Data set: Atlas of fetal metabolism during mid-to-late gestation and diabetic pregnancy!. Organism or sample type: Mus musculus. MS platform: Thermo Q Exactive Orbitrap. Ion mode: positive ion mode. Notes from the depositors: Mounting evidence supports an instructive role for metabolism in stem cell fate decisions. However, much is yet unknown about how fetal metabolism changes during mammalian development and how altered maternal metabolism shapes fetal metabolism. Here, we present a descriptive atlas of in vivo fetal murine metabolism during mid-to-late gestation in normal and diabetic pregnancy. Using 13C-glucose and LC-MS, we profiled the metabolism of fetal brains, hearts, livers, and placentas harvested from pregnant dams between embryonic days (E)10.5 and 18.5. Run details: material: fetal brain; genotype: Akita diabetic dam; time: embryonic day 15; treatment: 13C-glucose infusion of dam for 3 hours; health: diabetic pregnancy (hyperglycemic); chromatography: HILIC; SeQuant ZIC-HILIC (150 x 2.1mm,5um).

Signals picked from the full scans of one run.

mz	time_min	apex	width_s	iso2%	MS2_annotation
116.0805	5.89	5.0e5	22	-
248.1224	5.89	2.5e5	25	-
116.0702	5.94	2.9e8	16	1
231.1325	5.94	6.2e6	25	2	C10H19N2O4+
327.1562	5.94	2.7e6	44	4
117.0673	5.94	1.1e6	29	-
138.0517	5.94	9.9e5	25	-
387.1404	5.94	2.7e5	19	-
182.0801	6.00	5.0e6	28	-	Tyrosine, C9H11NO3 [M+H]+
116.0841	6.00	2.9e6	22	-
116.0572	6.00	2.4e6	25	-
116.0535	6.00	8.0e5	16	-
136.0749	6.00	4.0e5	19	-
165.0537	6.00	3.5e5	19	-
272.0781	6.00	3.1e5	22	-
116.0367	6.05	8.2e5	25	-
198.0878	6.05	5.8e5	22	-
116.0619	6.05	5.8e5	28	-
116.0784	6.05	5.5e5	25	-
116.1026	6.10	7.7e5	12	-
188.0340	6.10	3.2e5	19	-
163.1147	6.15	8.6e6	9	-
166.0522	6.15	1.9e6	22	4	Methionine sulfoxide, C5H11NO3S [M+H]+
116.0752	6.15	1.2e6	32	-
116.0855	6.15	1.1e6	16	-
146.0803	6.15	8.0e5	25	-	C6H12NO3+
175.1066	6.21	2.6e6	10	-
162.1177	6.21	8.5e5	22	-
222.0958	6.21	4.4e5	25	-	C8H16NO6+
162.0832	6.21	4.0e5	31	-
143.0807	6.21	3.6e5	25	-
162.1061	6.26	2.5e6	16	-
162.1045	6.26	1.9e6	19	-
122.0807	6.26	1.6e6	25	-
162.1024	6.26	6.5e5	19	-
160.1294	6.26	5.7e5	22	-
160.1271	6.26	5.0e5	19	-
197.0884	6.26	3.5e5	22	-
160.1534	6.26	3.5e5	19	-
162.1661	6.26	3.4e5	25	-
162.1115	6.31	2.1e8	25	1	C7H16NO3+
160.1324	6.31	4.6e7	25	3
385.1263	6.31	1.4e6	22	-	C14H20N6O5S [M+H]+
163.1088	6.31	8.0e5	25	-
333.1667	6.31	2.5e5	25	-
175.1067	6.36	5.4e6	19	-
161.1357	6.36	3.9e6	25	3
146.1167	6.36	1.7e6	22	-	C7H16NO2+
162.1211	6.36	4.1e5	25	-
162.0977	6.36	4.0e5	25	-
162.1237	6.36	3.5e5	22	-
162.1188	6.42	1.1e6	19	-
247.0561	6.42	6.1e5	19	-
162.0567	6.42	5.7e5	25	-
160.1558	6.42	2.9e5	19	-
104.0704	6.47	3.4e6	35	-
170.0914	6.47	2.4e6	69	-	C7H12N3O2+
284.1321	6.52	6.0e5	22	18
203.0514	6.52	4.2e5	16	-
202.0700	6.52	3.7e5	25	8
322.1046	6.57	6.8e5	19	5
315.1563	6.57	3.3e5	38	-
274.0879	6.63	5.3e5	25	8
252.1062	6.68	6.0e6	22	7	C9H18NO7+
282.1165	6.68	4.7e6	22	5	C10H20NO8+
244.0471	6.68	1.2e6	22	4	C6H14NO7S+
229.1169	6.68	1.2e6	47	-
258.1263	6.68	9.4e5	19	-
204.0968	6.68	9.0e5	22	-
132.0648	6.68	7.8e5	16	-
255.1162	6.68	6.6e5	22	15
288.1366	6.68	6.4e5	22	2
183.0854	6.68	5.9e5	25	-
194.0835	6.68	5.6e5	266	-
304.0982	6.68	4.1e5	25	-
134.0805	6.73	8.2e5	25	-
234.0958	6.73	5.5e5	22	6
266.0287	6.73	3.2e5	22	-
120.0650	6.79	4.6e7	13	1	C4H10NO3+
212.0938	6.79	2.9e7	41	5	C7H18NO4S+
191.1015	6.79	1.4e6	19	-
331.1510	6.79	7.2e5	22	5
194.0649	6.79	6.5e5	19	-
363.1043	6.79	5.7e5	16	-
148.0960	6.79	4.2e5	25	-
265.1013	6.79	3.3e5	19	-
313.1220	6.79	3.0e5	15	-
102.0548	6.84	2.8e6	19	-
121.0684	6.84	2.1e6	19	-
74.0603	6.84	9.3e5	19	-
205.0671	6.84	7.6e5	25	-
294.1163	6.84	7.0e5	15	7
276.1898	6.84	5.3e5	19	-
290.1327	6.84	4.4e5	19	-
120.0696	6.84	2.9e5	19	84
120.0605	6.84	2.8e5	19	-
120.0686	6.84	2.5e5	15	99
266.1216	6.89	3.9e6	19	9	C10H20NO7+
180.0856	6.89	7.8e5	38	4
272.1417	6.89	5.4e5	19	-
120.0509	6.89	4.7e5	15	-
263.0720	6.89	4.2e5	12	-
120.0787	6.89	3.7e5	22	-
90.0550	6.89	3.2e5	22	-
170.0567	6.94	7.0e5	18	-
245.0788	6.99	1.1e6	18	5
247.1386	6.99	4.2e5	18	-
336.0850	6.99	4.1e5	18	-
198.1226	6.99	2.7e5	18	-
309.1271	7.04	1.6e6	27	10	C11H21N2O8+
258.1515	7.04	1.3e6	18	-
362.0813	7.04	9.3e5	18	-
258.1351	7.04	3.3e5	18	-
361.0851	7.04	2.8e5	15	-
258.1084	7.09	2.1e8	21	1	C8H21NO6P+
132.0655	7.09	1.3e7	18	-	C5H10NO3+
259.1061	7.09	7.0e5	21	-
262.1013	7.09	6.4e5	15	-
167.0475	7.09	6.2e5	21	-
231.1439	7.09	5.9e5	18	-
124.9984	7.09	5.2e5	18	-
126.0253	7.09	2.9e5	9	-
126.0214	7.14	6.5e7	24	5
251.0351	7.14	1.6e7	21	9	C4H15N2O6S2+
143.0477	7.14	4.5e6	21	4
376.0487	7.14	2.4e6	18	-
108.0111	7.14	2.0e6	24	-
258.0972	7.14	1.6e6	18	-
258.0672	7.14	1.1e6	15	-
284.1046	7.14	9.1e5	15	-
501.0627	7.14	8.9e5	18	18
258.2194	7.14	7.8e5	9	-
626.0769	7.14	6.2e5	18	-
258.0901	7.14	6.0e5	18	-
258.0596	7.14	5.5e5	21	-
518.0892	7.14	5.1e5	15	-
393.0752	7.14	4.0e5	18	-
257.0784	7.14	3.2e5	18	-
258.1427	7.14	2.8e5	15	-
184.0721	7.14	2.7e5	21	-
104.1069	7.14	2.6e5	15	-
133.0731	7.19	5.8e6	9	-
132.0694	7.19	3.3e6	30	-
130.0494	7.19	2.3e6	9	-
93.0650	7.19	1.4e6	21	-
465.0959	7.19	1.3e6	18	14
126.0056	7.19	6.6e5	24	-
590.1099	7.19	5.4e5	15	-
127.0208	7.19	5.2e5	21	-
148.0028	7.19	4.9e5	36	-
378.0442	7.19	4.0e5	15	-
715.1231	7.19	3.2e5	18	-
258.1632	7.19	3.1e5	24	-
90.0550	7.24	1.6e7	18	2
215.0683	7.24	7.6e6	18	5
132.0585	7.24	7.3e6	27	-
389.1769	7.24	3.7e6	18	-
132.0673	7.24	3.3e6	18	-
132.0958	7.24	1.8e6	21	-
218.0783	7.24	6.0e5	18	-
126.0176	7.24	2.8e5	18	-
132.0707	7.29	5.3e6	15	-
132.1162	7.29	1.9e6	18	-
132.0552	7.29	1.7e6	27	-
132.0628	7.29	1.4e6	22	-
72.0553	7.29	3.8e5	18	-
87.0786	7.29	3.4e5	30	-
272.0779	7.29	2.5e5	30	-
132.0760	7.34	8.9e8	27	-	C4H10N3O2+
133.0792	7.34	4.2e7	27	1
263.1445	7.34	2.0e7	15	1	C8H19N6O4+
90.0550	7.34	1.4e7	24	-
133.0731	7.34	9.8e6	15	-
264.1412	7.34	3.4e5	15	-
348.0680	7.39	9.0e5	25	-
132.1969	7.39	8.4e5	27	-
258.0740	7.39	2.8e5	19	-
272.0893	7.39	2.6e5	22	-
789.1251	7.39	2.5e5	19	-
132.0607	7.44	6.7e6	22	4
132.0719	7.44	5.0e6	16	-
132.1164	7.44	3.8e6	19	-
664.1122	7.44	2.1e6	25	10
132.0860	7.44	1.9e6	28	-
110.0267	7.44	1.8e6	25	-
114.0658	7.44	1.4e6	33	-
132.0892	7.44	1.2e6	33	-
343.1621	7.44	8.7e5	33	-
217.1282	7.44	6.8e5	22	-
278.1441	7.44	6.3e5	19	-
147.0691	7.44	6.0e5	12	-
84.0444	7.44	2.7e5	19	-
133.0600	7.50	5.4e6	25	-
132.0349	7.50	3.0e6	19	-
332.5596	7.50	8.6e5	25	-
147.0948	7.50	8.4e5	25	-
132.0985	7.50	7.9e5	33	-
293.1434	7.50	7.3e5	19	-	C10H21N4O6+
147.0572	7.50	5.4e5	27	-
147.0813	7.50	5.0e5	22	-
